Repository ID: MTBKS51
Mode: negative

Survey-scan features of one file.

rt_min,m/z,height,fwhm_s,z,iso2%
17.35,1175.899,2.6e1,4,-,-
17.35,726.550,2.6e1,3,-,-
17.35,1165.855,2.4e1,4,-,-
17.35,118.927,2.1e1,8,-,-
17.36,806.622,6.7e1,18,-,-
17.36,1211.888,5.1e1,10,-,-
17.36,818.545,3.4e1,4,-,-
17.37,1253.892,3.6e1,5,-,-
17.37,1159.851,3.0e1,8,-,-
17.37,656.464,1.7e1,5,-,-
17.38,1048.774,6.6e1,14,-,-
17.38,1198.945,2.9e1,3,-,-
17.38,1219.798,2.7e1,4,-,-
17.38,931.702,2.6e1,5,-,-
17.38,789.561,2.2e1,4,-,-
17.38,693.519,2.0e1,4,-,-
17.39,725.539,5.0e1,9,-,-
17.39,1162.860,4.8e1,9,-,-
17.39,999.808,4.4e1,10,-,-
17.39,1093.847,4.1e1,7,-,-
17.39,1195.860,4.1e1,10,-,-
17.39,1150.848,3.5e1,3,-,-
17.39,1243.884,2.5e1,4,-,-
17.39,571.386,2.3e1,4,-,-
17.39,1184.810,1.5e1,5,-,-
17.39,200.858,6.9e1,5,-,-
17.39,1092.824,5.2e1,3,-,-
17.39,930.686,3.3e1,7,-,-
17.39,481.326,2.9e1,3,-,-
17.39,701.509,2.5e1,9,-,-
17.39,822.620,2.5e1,4,-,-
17.39,904.680,2.4e1,4,-,-
17.39,944.682,1.9e1,5,-,-
17.40,685.502,6.4e1,14,-,-
17.40,993.786,6.0e1,7,-,-
17.40,829.608,5.6e1,5,-,-
17.40,983.776,5.3e1,7,-,-
17.40,1118.850,4.9e1,4,-,-
17.40,982.788,4.8e1,8,-,-
17.40,847.636,4.3e1,8,-,-
